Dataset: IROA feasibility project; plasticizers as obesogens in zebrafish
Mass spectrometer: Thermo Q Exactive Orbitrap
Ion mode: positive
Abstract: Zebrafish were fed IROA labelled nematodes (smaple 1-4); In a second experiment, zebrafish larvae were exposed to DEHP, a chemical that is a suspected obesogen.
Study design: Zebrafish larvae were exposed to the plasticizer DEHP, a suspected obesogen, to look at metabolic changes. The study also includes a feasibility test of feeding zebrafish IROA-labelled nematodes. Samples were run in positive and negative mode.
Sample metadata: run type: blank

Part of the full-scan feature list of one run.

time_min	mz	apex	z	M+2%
17.03	154.098	1.4e5	-	-
17.03	110.047	7.5e5	-	-
17.03	192.100	5.6e5	1	-
17.03	108.056	3.7e5	-	-
17.03	80.049	2.6e5	-	-
17.03	178.084	1.5e5	-	-
17.04	83.060	9.5e6	1	-
17.04	125.071	7.2e6	-	-
17.04	96.055	8.7e5	1	-
17.04	151.074	7.9e5	-	-
17.04	165.089	4.4e5	-	-
17.04	72.044	3.5e5	-	-
17.04	136.050	2.9e5	-	-
17.04	73.052	2.7e5	-	-
17.04	152.082	2.4e5	-	-
17.04	138.102	2.0e5	-	-
17.04	109.040	1.7e5	-	-
17.04	177.077	1.4e5	-	-
17.04	97.052	1.4e5	-	-
17.04	99.055	1.2e7	1	-
17.04	122.071	1.2e6	-	-
17.04	138.066	9.9e5	-	-
17.04	197.103	7.8e5	1	-
17.04	109.076	4.6e5	-	-
17.04	153.089	1.9e6	-	-
17.04	166.097	1.1e6	-	-
17.04	126.078	4.8e5	1	-
17.04	84.044	3.1e5	-	-
17.05	95.060	2.1e6	1	4
17.05	121.063	1.6e6	-	-
17.05	163.097	1.3e6	1	-
17.05	148.087	7.2e5	-	-
17.05	126.074	4.3e5	-	-
17.05	79.042	4.3e5	-	-
17.05	122.047	2.7e5	-	-
17.05	191.092	2.5e5	-	-
17.05	199.085	1.9e5	-	-
17.05	96.068	1.2e6	1	-
17.05	105.045	1.0e6	1	13
17.05	109.063	3.1e5	1	-
17.05	159.066	2.5e5	-	-
17.05	166.085	1.9e5	-	-
17.05	115.050	1.4e5	-	-
17.05	200.093	2.2e5	-	-
17.06	206.116	5.2e5	1	-
17.06	215.116	2.4e5	-	-
17.06	189.113	5.1e5	-	-
17.06	161.094	2.0e5	-	-
17.06	173.082	1.7e5	-	-
17.06	81.025	1.6e5	1	-
17.07	104.037	1.9e5	-	-
17.07	107.060	2.1e7	-	-
17.07	174.090	1.8e7	1	-
17.07	147.079	2.2e6	-	-
17.07	229.131	5.5e5	1	-
17.07	111.079	3.6e5	-	-
17.07	175.086	2.1e5	-	-
17.07	85.059	1.5e5	-	-
17.07	167.092	1.0e7	1	-
17.07	106.052	4.8e5	-	-
17.07	168.089	1.5e5	-	-
17.08	133.063	1.2e7	-	-
17.08	126.066	3.3e6	1	-
17.08	149.094	1.2e6	-	-
17.08	82.048	1.2e6	-	-
17.08	188.105	6.8e5	-	-
17.08	148.074	2.2e5	-	-
17.08	150.066	1.6e5	-	-
17.08	84.056	4.1e6	-	-
17.08	180.096	1.0e6	-	-
17.08	111.055	6.5e5	-	-
17.08	137.082	4.1e5	1	-
17.08	220.119	3.8e5	-	-
17.09	108.068	4.5e7	1	-
17.09	134.067	8.8e5	-	-
17.09	109.065	2.5e5	-	-
17.09	148.082	1.7e5	-	-
17.09	97.039	1.7e5	-	-
17.09	81.045	2.6e7	-	-
17.09	179.093	1.2e7	-	-
17.09	190.108	5.3e5	-	-
17.09	82.042	2.3e5	-	-
17.09	166.061	1.5e5	-	-
17.10	92.037	2.6e6	-	-
17.10	125.082	5.0e5	-	-
17.11	98.047	3.5e6	-	-
17.11	79.029	1.3e6	-	-
17.11	243.135	5.8e5	1	-
17.12	93.040	1.6e5	-	-
17.12	112.063	3.2e6	1	-
17.12	79.029	1.6e6	-	-
17.12	149.072	2.1e5	-	-
17.12	108.039	1.8e5	-	-
17.12	81.026	1.4e5	-	-
17.12	176.105	1.2e7	1	1
17.12	202.108	4.7e6	1	-
17.12	123.043	1.4e5	-	-
17.17	161.081	3.9e7	1	-
17.17	149.082	3.1e7	1	-
17.17	134.071	1.6e6	-	-
17.17	122.059	5.3e5	-	-
17.17	136.076	5.3e5	-	-
17.17	132.055	8.8e5	-	-
17.17	162.079	5.6e5	-	-
17.18	150.079	4.4e5	1	-
17.18	123.079	1.9e7	1	-
17.18	94.052	1.5e7	1	-
17.18	79.029	1.9e6	-	-
17.19	135.079	4.9e7	1	-
17.19	175.098	1.6e5	-	-
17.20	161.029	1.7e5	-	-
17.20	82.052	2.1e6	-	-
17.20	124.076	1.8e5	-	-
17.29	84.068	2.6e5	1	-
17.33	86.023	1.9e5	-	-
17.33	135.039	1.4e5	1	-
17.40	86.023	3.0e5	-	-
